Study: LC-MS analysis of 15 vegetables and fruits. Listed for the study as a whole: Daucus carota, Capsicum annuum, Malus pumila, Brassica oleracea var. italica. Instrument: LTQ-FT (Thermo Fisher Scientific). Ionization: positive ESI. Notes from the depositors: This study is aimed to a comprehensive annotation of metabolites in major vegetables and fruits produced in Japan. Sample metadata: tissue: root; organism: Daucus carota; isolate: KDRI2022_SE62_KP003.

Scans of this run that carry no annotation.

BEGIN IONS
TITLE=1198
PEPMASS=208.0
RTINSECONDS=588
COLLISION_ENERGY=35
208.0 20
199.1 16
190.1 36
188.1 10
180.0 18
167.0 100
164.0 35
161.9 30
151.9 38
137.9 20
END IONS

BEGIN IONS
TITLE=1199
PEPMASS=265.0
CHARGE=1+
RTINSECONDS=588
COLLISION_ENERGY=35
242.8 20
242.0 3
224.9 100
224.0 11
END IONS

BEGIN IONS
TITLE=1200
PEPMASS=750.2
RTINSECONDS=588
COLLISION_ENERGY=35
732.0 61
728.5 37
723.1 38
712.5 33
704.6 100
703.5 47
692.9 63
684.9 43
658.1 59
637.0 47
END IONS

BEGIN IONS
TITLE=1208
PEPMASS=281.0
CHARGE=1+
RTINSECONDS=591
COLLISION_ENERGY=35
265.0 49
263.1 7
257.7 7
239.8 100
236.9 5
235.2 4
END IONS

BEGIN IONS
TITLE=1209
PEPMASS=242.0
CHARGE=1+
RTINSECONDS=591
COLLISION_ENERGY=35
241.8 8
223.8 91
218.7 15
213.8 7
200.9 100
196.0 31
182.9 50
END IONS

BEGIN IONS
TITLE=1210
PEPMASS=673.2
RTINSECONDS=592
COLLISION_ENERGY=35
642.7 9
627.3 6
626.7 12
559.9 13
558.9 100
558.0 28
556.7 19
541.9 7
526.9 7
443.8 17
END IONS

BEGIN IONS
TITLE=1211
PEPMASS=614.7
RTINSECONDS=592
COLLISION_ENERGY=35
596.8 40
586.6 48
585.4 26
571.5 17
568.9 100
568.0 77
541.0 24
500.1 17
460.9 22
458.9 21
END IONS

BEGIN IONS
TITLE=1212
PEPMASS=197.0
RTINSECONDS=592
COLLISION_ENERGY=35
182.0 14
178.8 28
168.9 15
155.9 43
154.9 21
152.8 15
150.9 18
141.0 14
119.0 41
104.9 100
END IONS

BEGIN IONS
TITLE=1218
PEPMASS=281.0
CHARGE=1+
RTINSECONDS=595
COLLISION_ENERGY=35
265.0 31
262.9 3
257.6 6
239.8 100
END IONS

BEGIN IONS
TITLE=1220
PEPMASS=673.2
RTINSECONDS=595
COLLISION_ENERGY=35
650.5 17
642.5 28
629.9 9
627.6 32
626.9 11
606.8 11
558.9 100
541.8 12
540.9 10
430.0 19
END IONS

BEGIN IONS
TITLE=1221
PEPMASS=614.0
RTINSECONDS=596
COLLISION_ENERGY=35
601.5 47
600.0 26
597.0 55
585.3 41
581.6 27
570.7 46
569.1 37
567.6 100
539.5 66
385.8 34
END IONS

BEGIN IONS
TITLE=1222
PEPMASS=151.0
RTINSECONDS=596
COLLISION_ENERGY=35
127.8 6
109.8 100
END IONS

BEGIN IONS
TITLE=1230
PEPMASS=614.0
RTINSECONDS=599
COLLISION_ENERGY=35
610.7 100
603.5 47
596.1 38
593.5 32
591.7 37
585.3 35
567.8 41
555.2 28
536.0 46
500.1 82
END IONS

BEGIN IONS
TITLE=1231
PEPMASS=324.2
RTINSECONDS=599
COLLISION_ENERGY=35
268.1 100
212.1 3
END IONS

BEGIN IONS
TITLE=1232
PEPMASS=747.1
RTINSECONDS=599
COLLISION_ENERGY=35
747.1 97
739.5 37
729.0 24
725.0 100
700.8 35
672.7 27
668.4 34
634.0 34
436.9 22
END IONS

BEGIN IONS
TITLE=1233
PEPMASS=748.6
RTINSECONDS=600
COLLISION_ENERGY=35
730.2 100
725.0 17
713.7 28
702.9 78
599.4 29
303.3 26
END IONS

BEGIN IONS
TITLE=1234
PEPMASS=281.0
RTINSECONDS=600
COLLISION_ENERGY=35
265.0 100
263.0 16
257.4 6
248.9 10
245.3 4
239.8 87
234.8 8
END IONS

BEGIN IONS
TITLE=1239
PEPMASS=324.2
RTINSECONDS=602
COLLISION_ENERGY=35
268.1 100
212.0 3
END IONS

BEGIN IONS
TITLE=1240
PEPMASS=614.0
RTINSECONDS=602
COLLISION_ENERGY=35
603.7 76
592.4 55
585.7 37
583.4 69
555.5 96
533.9 100
357.1 30
274.8 96
END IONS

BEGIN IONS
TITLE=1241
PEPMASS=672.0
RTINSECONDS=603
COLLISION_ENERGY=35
648.7 61
642.3 76
634.9 100
626.0 68
609.6 23
END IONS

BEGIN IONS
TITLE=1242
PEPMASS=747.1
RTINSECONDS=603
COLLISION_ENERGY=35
737.9 100
728.7 79
710.7 74
501.8 27
464.3 9
END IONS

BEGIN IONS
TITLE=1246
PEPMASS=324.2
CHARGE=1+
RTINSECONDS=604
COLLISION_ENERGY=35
268.1 100
212.0 3
END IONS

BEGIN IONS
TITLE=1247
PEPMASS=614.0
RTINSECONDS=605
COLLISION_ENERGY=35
606.1 100
585.3 76
577.6 50
568.6 15
540.6 39
479.6 40
419.3 17
307.8 64
268.9 25
222.7 18
END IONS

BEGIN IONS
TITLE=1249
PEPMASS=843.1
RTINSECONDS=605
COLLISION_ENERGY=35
828.5 100
820.5 100
695.7 65
END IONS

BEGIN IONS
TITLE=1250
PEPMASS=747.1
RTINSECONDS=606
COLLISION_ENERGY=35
719.1 100
673.6 35
END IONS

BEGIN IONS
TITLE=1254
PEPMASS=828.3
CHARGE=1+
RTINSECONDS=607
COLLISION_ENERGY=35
666.3 32
648.2 100
630.5 11
504.2 8
486.2 61
468.3 14
450.2 5
342.2 6
324.1 20
288.1 12
END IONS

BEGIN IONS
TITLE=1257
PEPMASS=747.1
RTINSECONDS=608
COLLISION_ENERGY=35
700.8 100
END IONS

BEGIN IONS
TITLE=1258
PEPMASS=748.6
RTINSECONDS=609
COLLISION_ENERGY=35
745.7 90
712.8 21
711.6 26
704.8 100
702.7 33
701.8 72
657.9 60
END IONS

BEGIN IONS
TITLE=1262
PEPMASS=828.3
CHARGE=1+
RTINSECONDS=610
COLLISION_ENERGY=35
666.3 59
648.3 100
630.2 10
504.2 8
486.2 88
468.3 14
342.2 12
324.1 13
306.0 14
288.1 10
END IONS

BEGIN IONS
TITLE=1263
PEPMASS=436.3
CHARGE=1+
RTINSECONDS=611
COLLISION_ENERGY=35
391.0 100
354.6 4
345.7 3
END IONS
